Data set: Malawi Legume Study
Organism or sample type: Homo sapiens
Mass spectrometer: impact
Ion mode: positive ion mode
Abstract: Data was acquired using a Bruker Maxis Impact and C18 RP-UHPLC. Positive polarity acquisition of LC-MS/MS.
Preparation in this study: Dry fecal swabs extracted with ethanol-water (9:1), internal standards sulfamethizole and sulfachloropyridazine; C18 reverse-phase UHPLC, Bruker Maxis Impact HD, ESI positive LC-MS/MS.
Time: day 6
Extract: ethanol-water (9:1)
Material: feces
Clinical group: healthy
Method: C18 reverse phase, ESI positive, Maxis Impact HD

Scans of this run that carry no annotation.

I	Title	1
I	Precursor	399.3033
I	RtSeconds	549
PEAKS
90.976[6%]
147.017[5%]
158.962[4%]
184.889[13%]
233.024[5%]
261.078[4%]
268.296[4%]
269.013[4%]
284.814[5%]
329.188[4%]
364.093[4%]
397.179[4%]
397.292[6%]
399.308[100%]
END

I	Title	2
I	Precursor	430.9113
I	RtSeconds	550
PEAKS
90.977[12%]
148.007[7%]
158.965[14%]
163.118[9%]
169.036[9%]
184.889[11%]
226.953[100%]
294.251[7%]
359.289[7%]
428.334[12%]
428.367[18%]
429.223[7%]
429.290[26%]
429.368[10%]
END

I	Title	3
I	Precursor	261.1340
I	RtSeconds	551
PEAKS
90.978[4%]
110.085[4%]
126.022[10%]
175.067[4%]
204.157[7%]
218.078[6%]
261.133[100%]
END

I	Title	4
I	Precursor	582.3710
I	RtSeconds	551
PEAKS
90.977[13%]
168.037[9%]
195.967[17%]
200.125[12%]
214.952[9%]
233.999[12%]
263.960[10%]
340.243[9%]
388.864[10%]
399.937[12%]
457.013[11%]
539.765[11%]
579.527[16%]
582.367[100%]
END

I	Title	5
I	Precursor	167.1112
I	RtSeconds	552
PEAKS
84.044[10%]
109.075[4%]
123.949[5%]
124.087[100%]
125.070[30%]
148.088[7%]
149.083[7%]
END

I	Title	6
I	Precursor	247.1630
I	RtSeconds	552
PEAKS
123.093[3%]
124.041[3%]
124.087[100%]
125.089[17%]
148.087[12%]
165.110[5%]
187.118[3%]
189.118[4%]
190.021[3%]
200.865[3%]
205.075[3%]
220.101[4%]
230.891[4%]
247.161[17%]
END

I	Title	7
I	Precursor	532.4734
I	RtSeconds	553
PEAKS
80.962[11%]
90.977[36%]
158.964[24%]
163.004[14%]
170.030[20%]
226.952[100%]
260.194[10%]
281.295[10%]
305.209[11%]
316.965[19%]
341.012[15%]
529.258[10%]
530.353[21%]
532.479[57%]
END

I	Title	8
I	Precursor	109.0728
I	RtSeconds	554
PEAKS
82.057[5%]
97.005[9%]
109.076[100%]
END

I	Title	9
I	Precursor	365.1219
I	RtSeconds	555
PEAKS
90.977[100%]
123.042[17%]
144.989[23%]
158.962[57%]
176.959[22%]
198.024[18%]
226.947[77%]
230.051[21%]
243.099[20%]
252.878[30%]
299.146[18%]
305.180[16%]
320.868[41%]
363.159[21%]
END

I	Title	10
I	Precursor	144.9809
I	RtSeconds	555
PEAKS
121.966[100%]
122.968[4%]
123.967[4%]
131.963[21%]
144.981[30%]
END

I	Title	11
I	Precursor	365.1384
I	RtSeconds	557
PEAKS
90.975[9%]
133.085[4%]
158.968[11%]
168.045[4%]
170.032[3%]
193.076[3%]
195.969[4%]
197.979[5%]
205.089[4%]
226.949[17%]
242.118[4%]
349.295[4%]
363.206[9%]
365.135[100%]
END

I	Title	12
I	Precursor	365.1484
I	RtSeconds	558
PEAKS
80.945[9%]
90.977[19%]
158.930[16%]
158.965[43%]
191.013[22%]
195.126[9%]
214.793[13%]
221.119[12%]
226.952[100%]
250.974[11%]
252.851[11%]
298.953[12%]
316.954[11%]
363.193[16%]
END

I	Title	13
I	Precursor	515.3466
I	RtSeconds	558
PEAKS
147.014[47%]
175.957[68%]
184.890[100%]
186.909[38%]
190.899[58%]
195.097[39%]
197.084[54%]
226.949[55%]
246.043[37%]
259.051[49%]
331.216[43%]
331.937[67%]
512.518[42%]
513.377[41%]
END

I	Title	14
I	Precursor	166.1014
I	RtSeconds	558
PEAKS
82.949[3%]
89.060[2%]
121.968[2%]
124.087[96%]
125.070[14%]
125.083[15%]
126.095[3%]
137.072[2%]
148.086[6%]
149.094[2%]
166.099[100%]
END

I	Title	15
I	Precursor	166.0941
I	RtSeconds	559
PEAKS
81.044[5%]
84.043[6%]
85.053[2%]
91.052[2%]
124.086[100%]
125.083[10%]
148.088[7%]
150.068[2%]
151.012[3%]
END

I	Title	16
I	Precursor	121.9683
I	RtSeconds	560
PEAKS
79.057[6%]
83.058[6%]
95.062[10%]
121.966[100%]
END

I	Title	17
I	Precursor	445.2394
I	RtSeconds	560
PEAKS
140.973[11%]
146.034[7%]
152.954[7%]
170.041[8%]
195.969[7%]
239.100[7%]
268.155[9%]
332.942[7%]
376.104[7%]
396.933[10%]
399.220[7%]
402.256[10%]
443.335[98%]
445.238[100%]
END

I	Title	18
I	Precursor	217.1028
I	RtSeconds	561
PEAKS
80.947[13%]
82.944[3%]
90.977[6%]
125.095[3%]
130.962[4%]
132.076[4%]
149.109[5%]
161.091[3%]
173.963[3%]
174.063[3%]
174.105[4%]
175.096[3%]
176.110[6%]
217.106[100%]
END

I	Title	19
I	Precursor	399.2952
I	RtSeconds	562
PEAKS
135.002[28%]
148.122[31%]
163.002[53%]
184.895[27%]
185.876[34%]
189.943[31%]
190.900[49%]
194.095[31%]
198.031[35%]
233.025[100%]
284.817[49%]
355.196[43%]
355.229[31%]
396.419[30%]
END

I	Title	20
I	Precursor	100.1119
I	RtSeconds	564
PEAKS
83.083[100%]
100.113[98%]
END

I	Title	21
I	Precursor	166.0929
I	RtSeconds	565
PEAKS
83.062[5%]
84.046[3%]
98.072[3%]
101.088[3%]
107.060[4%]
109.076[3%]
124.087[100%]
125.085[5%]
148.087[12%]
149.106[2%]
END

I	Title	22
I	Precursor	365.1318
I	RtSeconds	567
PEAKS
90.977[29%]
108.985[3%]
137.052[2%]
158.961[19%]
197.978[3%]
226.926[5%]
226.951[26%]
298.981[3%]
306.175[3%]
307.192[3%]
363.173[5%]
363.216[6%]
363.232[6%]
365.136[100%]
END

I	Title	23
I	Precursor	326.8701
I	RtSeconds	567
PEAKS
89.058[7%]
90.977[100%]
137.058[7%]
155.962[7%]
158.965[47%]
166.098[7%]
169.036[7%]
189.176[9%]
190.016[9%]
190.903[14%]
252.194[9%]
283.149[17%]
317.845[7%]
325.160[13%]
END

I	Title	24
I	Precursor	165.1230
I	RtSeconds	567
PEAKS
82.064[4%]
83.062[6%]
107.060[3%]
108.070[3%]
110.082[3%]
119.972[3%]
123.079[5%]
124.086[100%]
125.076[5%]
137.106[4%]
148.089[10%]
149.082[7%]
END

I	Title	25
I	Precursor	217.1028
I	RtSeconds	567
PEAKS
80.948[18%]
90.978[24%]
134.102[4%]
147.998[4%]
151.104[4%]
172.112[3%]
172.138[3%]
174.108[4%]
175.098[6%]
198.181[3%]
204.057[3%]
217.106[100%]
END

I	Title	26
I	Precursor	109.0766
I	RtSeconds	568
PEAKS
108.052[3%]
109.077[100%]
109.105[5%]
END

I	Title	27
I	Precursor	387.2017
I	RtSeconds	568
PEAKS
151.003[9%]
173.044[7%]
184.888[9%]
195.970[7%]
197.080[7%]
216.924[7%]
225.070[9%]
301.038[7%]
385.113[7%]
385.169[8%]
385.219[7%]
385.267[17%]
385.301[27%]
387.196[100%]
END

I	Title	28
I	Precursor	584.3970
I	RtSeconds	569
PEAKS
99.077[20%]
195.969[21%]
208.097[13%]
233.021[15%]
235.167[15%]
331.945[15%]
492.166[13%]
515.317[16%]
581.283[21%]
582.308[24%]
582.373[100%]
582.806[14%]
582.871[44%]
584.398[77%]
END

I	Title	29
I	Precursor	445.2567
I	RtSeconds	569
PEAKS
80.949[15%]
113.074[8%]
123.042[13%]
173.989[13%]
184.891[12%]
191.016[8%]
195.976[16%]
243.940[8%]
315.113[10%]
331.953[11%]
399.243[23%]
443.238[22%]
443.295[18%]
443.340[100%]
END

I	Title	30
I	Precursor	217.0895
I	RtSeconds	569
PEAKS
80.932[32%]
80.947[100%]
90.978[75%]
135.081[23%]
147.997[31%]
154.068[28%]
158.072[39%]
162.082[37%]
171.014[28%]
176.109[21%]
188.080[28%]
201.061[23%]
END

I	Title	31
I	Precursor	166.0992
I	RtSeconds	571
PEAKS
84.045[4%]
107.059[3%]
123.086[2%]
124.087[88%]
124.165[2%]
125.075[10%]
148.087[6%]
149.079[4%]
166.098[100%]
END

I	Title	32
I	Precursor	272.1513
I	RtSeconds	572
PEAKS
135.002[20%]
148.086[5%]
163.154[6%]
184.889[6%]
189.111[9%]
195.145[5%]
197.078[6%]
199.115[10%]
218.160[7%]
230.138[90%]
231.128[21%]
270.200[6%]
270.282[30%]
272.151[100%]
END

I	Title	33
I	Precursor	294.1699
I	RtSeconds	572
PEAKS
90.977[53%]
101.070[8%]
108.987[14%]
135.087[7%]
139.078[6%]
148.084[6%]
158.966[100%]
189.090[7%]
204.097[7%]
205.162[13%]
226.916[11%]
226.950[73%]
235.132[6%]
245.141[7%]
END

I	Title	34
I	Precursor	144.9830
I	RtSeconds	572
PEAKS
85.038[3%]
121.966[100%]
123.965[4%]
131.962[14%]
144.982[23%]
END

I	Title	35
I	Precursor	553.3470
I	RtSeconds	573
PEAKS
87.045[14%]
133.083[8%]
195.974[7%]
216.929[7%]
226.950[8%]
229.144[11%]
300.916[7%]
420.897[7%]
477.211[7%]
550.634[100%]
551.289[9%]
551.357[12%]
551.631[43%]
553.347[35%]
END

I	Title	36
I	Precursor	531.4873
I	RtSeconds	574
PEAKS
80.947[6%]
90.975[13%]
175.040[8%]
195.967[9%]
226.952[100%]
227.927[6%]
227.953[12%]
228.950[7%]
252.121[6%]
362.930[9%]
415.962[7%]
436.949[8%]
529.561[6%]
531.480[46%]
END

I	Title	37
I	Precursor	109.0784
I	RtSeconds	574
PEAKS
90.937[5%]
109.076[100%]
END

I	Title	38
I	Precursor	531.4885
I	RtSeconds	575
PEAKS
90.977[4%]
151.014[4%]
158.966[4%]
170.038[3%]
176.034[3%]
184.891[5%]
195.976[4%]
226.952[14%]
337.104[3%]
362.935[4%]
368.961[4%]
416.966[4%]
529.548[3%]
531.486[100%]
END

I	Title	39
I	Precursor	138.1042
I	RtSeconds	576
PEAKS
121.072[6%]
138.102[100%]
END

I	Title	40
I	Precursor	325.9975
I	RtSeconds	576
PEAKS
87.979[14%]
90.978[100%]
137.043[6%]
158.963[74%]
169.986[6%]
190.978[6%]
191.021[6%]
191.065[7%]
191.901[8%]
213.984[6%]
251.125[7%]
291.192[6%]
308.081[6%]
324.165[6%]
END

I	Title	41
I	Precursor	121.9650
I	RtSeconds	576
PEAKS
83.060[7%]
89.040[8%]
121.968[100%]
END

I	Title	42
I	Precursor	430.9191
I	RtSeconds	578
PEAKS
90.978[9%]
91.980[7%]
134.095[6%]
151.145[6%]
158.966[38%]
216.925[7%]
226.923[8%]
226.950[100%]
227.963[7%]
261.084[7%]
333.201[6%]
428.298[23%]
429.283[56%]
429.318[38%]
END

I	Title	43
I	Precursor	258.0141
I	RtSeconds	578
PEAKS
90.976[100%]
91.978[7%]
97.062[6%]
104.009[7%]
105.006[7%]
105.988[6%]
148.086[6%]
158.965[6%]
175.089[7%]
190.020[62%]
201.112[6%]
213.015[6%]
240.265[14%]
256.124[11%]
END

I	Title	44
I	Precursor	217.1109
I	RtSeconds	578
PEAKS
80.947[100%]
82.948[16%]
90.976[51%]
109.054[13%]
148.931[14%]
151.001[18%]
171.095[11%]
175.103[11%]
177.110[12%]
190.080[9%]
203.104[9%]
215.080[9%]
END

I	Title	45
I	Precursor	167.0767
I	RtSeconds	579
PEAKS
124.087[100%]
125.088[16%]
139.086[2%]
149.084[2%]
150.066[2%]
152.007[3%]
END

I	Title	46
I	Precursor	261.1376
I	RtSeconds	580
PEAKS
87.977[48%]
90.975[56%]
104.001[44%]
107.965[34%]
126.000[38%]
126.031[100%]
158.940[31%]
158.965[39%]
169.080[30%]
188.053[38%]
191.023[44%]
203.053[39%]
245.168[36%]
END

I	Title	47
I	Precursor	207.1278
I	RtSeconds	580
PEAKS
80.952[8%]
108.058[9%]
123.934[10%]
124.085[13%]
125.071[13%]
133.072[8%]
147.092[9%]
148.090[47%]
165.115[41%]
166.103[7%]
167.101[10%]
170.030[9%]
189.112[19%]
207.125[100%]
END

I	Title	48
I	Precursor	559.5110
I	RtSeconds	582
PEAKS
88.047[12%]
168.040[15%]
226.956[31%]
254.240[12%]
346.964[13%]
352.897[22%]
490.879[17%]
519.023[15%]
538.516[22%]
556.363[12%]
556.536[14%]
557.308[16%]
557.418[21%]
559.516[100%]
END

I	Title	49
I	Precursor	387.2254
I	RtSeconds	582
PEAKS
148.007[25%]
154.992[25%]
155.964[33%]
169.036[62%]
184.973[25%]
191.016[27%]
201.109[25%]
218.922[30%]
248.993[27%]
341.151[28%]
341.205[34%]
342.195[25%]
385.252[100%]
385.298[39%]
END

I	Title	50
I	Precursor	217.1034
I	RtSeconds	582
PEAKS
80.948[16%]
83.057[3%]
90.977[12%]
120.082[3%]
148.027[2%]
148.089[3%]
158.984[2%]
159.103[4%]
161.092[2%]
215.102[3%]
217.105[100%]
END

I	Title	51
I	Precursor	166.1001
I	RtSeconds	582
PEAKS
83.041[2%]
83.064[3%]
124.048[3%]
124.088[65%]
125.087[8%]
148.087[7%]
151.009[3%]
166.098[100%]
END

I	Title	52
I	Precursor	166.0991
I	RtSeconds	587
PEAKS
83.060[1%]
84.044[1%]
107.059[3%]
107.086[1%]
122.071[1%]
124.057[1%]
124.088[55%]
125.049[1%]
125.085[7%]
139.094[2%]
148.081[5%]
151.010[3%]
151.842[2%]
166.099[100%]
END

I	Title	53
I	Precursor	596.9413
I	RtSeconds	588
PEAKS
158.965[17%]
226.952[71%]
235.962[14%]
263.959[34%]
285.849[11%]
294.945[13%]
300.950[11%]
301.022[11%]
331.947[15%]
368.951[39%]
393.144[12%]
436.938[24%]
458.997[12%]
504.928[100%]
END

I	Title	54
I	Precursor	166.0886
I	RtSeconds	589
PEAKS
79.053[3%]
82.027[2%]
83.061[5%]
84.046[2%]
123.092[4%]
124.030[2%]
124.087[100%]
125.070[8%]
125.088[7%]
142.072[2%]
148.040[3%]
148.087[7%]
149.068[5%]
END

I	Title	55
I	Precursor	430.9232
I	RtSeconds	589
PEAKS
90.978[42%]
152.018[6%]
158.955[10%]
159.952[6%]
160.972[7%]
165.118[6%]
226.950[100%]
227.953[8%]
255.126[6%]
293.904[7%]
365.152[8%]
429.230[7%]
429.286[24%]
429.318[21%]
END

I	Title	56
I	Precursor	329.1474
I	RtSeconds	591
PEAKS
90.974[83%]
123.037[38%]
158.969[32%]
190.898[23%]
190.969[22%]
191.989[25%]
207.124[100%]
235.963[22%]
242.927[23%]
255.988[24%]
263.963[26%]
283.154[28%]
287.988[22%]
327.270[27%]
END

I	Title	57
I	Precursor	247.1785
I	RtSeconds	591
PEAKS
123.008[3%]
123.963[3%]
124.086[100%]
124.136[4%]
125.089[10%]
148.090[7%]
165.116[9%]
186.095[3%]
188.119[3%]
189.120[4%]
206.142[3%]
245.084[3%]
END

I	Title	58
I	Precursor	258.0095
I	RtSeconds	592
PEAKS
87.979[14%]
90.977[100%]
120.991[5%]
122.982[5%]
148.015[8%]
179.082[5%]
184.102[6%]
189.013[4%]
189.043[11%]
190.022[23%]
191.022[19%]
199.124[5%]
201.081[6%]
218.879[5%]
END

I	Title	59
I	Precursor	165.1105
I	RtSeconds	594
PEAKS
79.052[4%]
83.061[6%]
84.046[5%]
107.059[3%]
110.076[3%]
120.055[3%]
123.091[11%]
124.088[100%]
125.074[13%]
133.077[4%]
147.095[3%]
148.058[4%]
148.085[15%]
165.111[45%]
END

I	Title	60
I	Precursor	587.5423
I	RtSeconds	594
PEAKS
90.978[13%]
103.014[7%]
226.949[13%]
235.964[14%]
272.140[7%]
368.950[7%]
395.173[7%]
494.898[10%]
583.885[7%]
584.335[8%]
584.514[8%]
584.591[7%]
585.925[9%]
587.551[100%]
END

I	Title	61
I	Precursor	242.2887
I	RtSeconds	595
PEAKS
87.977[79%]
90.976[28%]
107.970[71%]
151.990[34%]
160.101[28%]
161.098[44%]
162.110[35%]
173.064[34%]
184.890[38%]
195.972[100%]
200.091[37%]
213.986[54%]
216.128[32%]
END

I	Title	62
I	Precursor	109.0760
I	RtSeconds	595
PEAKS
93.033[5%]
109.075[100%]
END

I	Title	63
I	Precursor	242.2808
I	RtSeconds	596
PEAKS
87.977[59%]
90.977[86%]
121.079[43%]
134.075[70%]
142.084[64%]
173.983[100%]
175.033[70%]
186.107[43%]
195.976[52%]
226.094[39%]
226.124[43%]
END

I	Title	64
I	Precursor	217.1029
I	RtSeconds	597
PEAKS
80.948[22%]
90.977[13%]
131.009[3%]
135.002[5%]
135.087[4%]
148.931[3%]
173.990[3%]
177.098[4%]
178.097[3%]
190.135[3%]
217.102[100%]
END

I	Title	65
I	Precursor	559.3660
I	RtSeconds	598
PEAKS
140.041[34%]
158.965[41%]
165.019[44%]
173.157[35%]
223.189[35%]
226.950[100%]
308.006[35%]
357.981[58%]
455.338[34%]
515.316[56%]
516.319[43%]
557.301[78%]
557.398[41%]
557.433[65%]
END

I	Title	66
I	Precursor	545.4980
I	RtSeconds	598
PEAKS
107.965[61%]
196.920[59%]
242.872[59%]
294.880[70%]
298.341[91%]
323.081[65%]
343.227[98%]
379.916[87%]
390.967[61%]
415.931[61%]
454.923[67%]
456.984[98%]
543.285[76%]
543.391[100%]
END

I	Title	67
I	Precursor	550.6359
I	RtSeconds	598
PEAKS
90.976[49%]
147.021[46%]
152.085[51%]
233.032[43%]
276.916[46%]
298.339[100%]
323.005[49%]
413.231[45%]
433.268[63%]
527.365[43%]
530.835[54%]
535.011[49%]
547.242[62%]
547.526[74%]
END

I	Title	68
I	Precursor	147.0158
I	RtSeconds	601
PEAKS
104.043[8%]
122.971[3%]
123.834[2%]
123.965[100%]
124.969[3%]
133.959[8%]
END

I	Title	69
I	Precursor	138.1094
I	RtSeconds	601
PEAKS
96.084[100%]
END

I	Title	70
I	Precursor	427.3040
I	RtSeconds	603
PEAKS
90.978[20%]
92.983[4%]
147.095[6%]
149.131[5%]
158.962[19%]
223.097[5%]
226.953[24%]
259.067[4%]
269.955[4%]
309.165[5%]
358.935[4%]
425.189[4%]
425.224[8%]
427.304[100%]
END

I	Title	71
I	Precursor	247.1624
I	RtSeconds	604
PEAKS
80.947[3%]
122.989[3%]
124.066[10%]
124.087[100%]
125.091[12%]
133.103[3%]
143.002[4%]
148.087[14%]
165.108[8%]
189.110[3%]
202.102[4%]
208.105[3%]
219.124[4%]
247.163[22%]
END

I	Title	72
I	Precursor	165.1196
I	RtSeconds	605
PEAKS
80.050[3%]
81.045[3%]
83.060[4%]
107.057[2%]
108.043[3%]
111.090[2%]
123.070[3%]
123.091[3%]
124.087[100%]
125.069[13%]
141.047[2%]
147.059[3%]
147.084[4%]
148.084[12%]
END

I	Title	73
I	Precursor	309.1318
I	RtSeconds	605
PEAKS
107.970[7%]
158.966[8%]
162.995[7%]
172.981[13%]
195.977[8%]
223.115[7%]
249.101[7%]
263.955[16%]
270.287[8%]
293.113[8%]
307.116[10%]
307.150[25%]
307.190[19%]
309.130[100%]
END

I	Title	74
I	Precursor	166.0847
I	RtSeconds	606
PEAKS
81.043[3%]
83.062[2%]
84.054[3%]
109.066[2%]
123.093[5%]
124.087[100%]
125.080[15%]
147.099[3%]
148.086[3%]
149.092[3%]
150.053[4%]
154.911[3%]
END

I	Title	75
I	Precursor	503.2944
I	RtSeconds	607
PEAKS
163.000[44%]
195.964[46%]
236.991[34%]
242.848[38%]
298.970[43%]
306.018[39%]
369.002[44%]
395.986[38%]
399.231[35%]
457.281[100%]
500.236[48%]
501.173[40%]
501.340[63%]
501.373[65%]
END

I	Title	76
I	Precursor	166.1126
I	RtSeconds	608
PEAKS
81.042[4%]
83.061[3%]
84.043[5%]
107.061[8%]
124.087[100%]
125.083[10%]
147.091[2%]
149.072[3%]
END

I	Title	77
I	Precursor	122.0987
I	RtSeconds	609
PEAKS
83.059[28%]
120.078[14%]
122.097[100%]
END

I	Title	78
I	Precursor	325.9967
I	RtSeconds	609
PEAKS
90.976[100%]
133.090[8%]
155.065[8%]
158.963[59%]
165.083[8%]
181.084[8%]
183.063[9%]
190.020[20%]
190.903[27%]
191.023[15%]
195.976[11%]
213.012[9%]
258.888[9%]
260.999[9%]
END

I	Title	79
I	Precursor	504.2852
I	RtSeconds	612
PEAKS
87.979[54%]
135.006[46%]
169.034[39%]
233.030[53%]
276.946[39%]
288.933[41%]
337.119[37%]
365.134[70%]
369.967[42%]
399.240[41%]
457.273[100%]
501.516[46%]
502.385[51%]
504.290[99%]
END

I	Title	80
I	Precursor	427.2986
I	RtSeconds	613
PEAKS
90.977[27%]
104.011[6%]
158.960[6%]
190.019[7%]
224.101[6%]
226.951[32%]
358.983[6%]
408.696[7%]
409.382[10%]
425.190[7%]
425.242[12%]
425.286[9%]
425.371[7%]
427.305[100%]
END

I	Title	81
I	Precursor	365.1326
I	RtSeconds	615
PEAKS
90.977[29%]
123.042[5%]
158.965[15%]
195.976[4%]
226.951[32%]
244.102[3%]
265.132[3%]
277.139[3%]
290.739[3%]
293.171[3%]
363.142[4%]
363.185[4%]
363.214[5%]
365.135[100%]
END

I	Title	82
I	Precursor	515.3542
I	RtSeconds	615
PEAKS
152.965[11%]
235.128[7%]
243.939[9%]
263.957[11%]
315.124[6%]
327.180[7%]
331.952[7%]
380.076[7%]
399.938[8%]
400.969[9%]
447.206[7%]
469.318[14%]
513.430[6%]
515.357[100%]
END

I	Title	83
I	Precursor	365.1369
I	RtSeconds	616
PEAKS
90.976[37%]
135.003[3%]
152.963[4%]
158.966[24%]
176.975[4%]
181.083[5%]
191.020[4%]
211.059[4%]
226.911[4%]
226.951[25%]
227.948[6%]
228.952[4%]
305.171[5%]
365.137[100%]
END

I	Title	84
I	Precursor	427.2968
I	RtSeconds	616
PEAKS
85.101[8%]
90.978[19%]
125.028[7%]
158.965[8%]
195.102[7%]
226.951[28%]
233.018[7%]
243.174[7%]
315.974[8%]
359.165[8%]
361.105[7%]
425.214[23%]
425.300[11%]
427.303[100%]
END

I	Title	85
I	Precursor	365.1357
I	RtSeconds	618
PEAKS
90.979[25%]
158.963[16%]
170.021[3%]
174.999[3%]
226.953[40%]
227.140[4%]
227.955[3%]
230.985[6%]
260.192[6%]
275.171[4%]
291.178[6%]
346.168[4%]
363.179[10%]
365.136[100%]
END

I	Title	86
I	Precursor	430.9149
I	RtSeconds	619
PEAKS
90.977[42%]
158.961[17%]
165.054[7%]
196.019[6%]
203.103[6%]
225.036[5%]
226.951[100%]
235.966[8%]
251.012[5%]
263.067[5%]
315.964[7%]
317.975[5%]
428.307[19%]
429.286[44%]
END

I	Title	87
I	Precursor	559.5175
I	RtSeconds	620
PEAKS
87.045[3%]
101.073[1%]
158.965[2%]
195.097[2%]
226.950[2%]
280.961[2%]
285.029[2%]
368.950[1%]
420.883[2%]
501.386[1%]
538.430[1%]
557.296[1%]
557.388[2%]
559.517[100%]
END

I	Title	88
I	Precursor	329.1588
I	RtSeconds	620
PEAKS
87.978[7%]
90.975[16%]
123.041[8%]
148.007[6%]
149.003[5%]
159.971[6%]
172.999[6%]
195.110[6%]
207.121[5%]
224.831[6%]
255.133[8%]
283.157[15%]
327.193[5%]
329.157[100%]
END

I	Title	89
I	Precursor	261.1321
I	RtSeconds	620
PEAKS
87.976[9%]
90.967[9%]
91.950[5%]
105.003[6%]
126.030[25%]
135.006[7%]
138.103[8%]
147.086[8%]
158.960[7%]
189.089[8%]
220.135[7%]
233.060[6%]
233.870[6%]
261.131[100%]
END

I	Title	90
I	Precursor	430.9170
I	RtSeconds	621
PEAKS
90.976[46%]
91.977[5%]
97.064[5%]
123.115[5%]
158.968[31%]
168.037[5%]
184.877[5%]
185.818[7%]
219.099[6%]
226.952[100%]
244.996[7%]
296.912[7%]
428.327[12%]
429.282[82%]
END

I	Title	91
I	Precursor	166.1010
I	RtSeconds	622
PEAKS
83.063[3%]
84.047[2%]
91.990[2%]
115.047[2%]
123.093[3%]
124.087[78%]
125.074[5%]
125.096[3%]
147.090[4%]
148.089[6%]
149.082[3%]
150.090[2%]
151.013[3%]
166.098[100%]
END
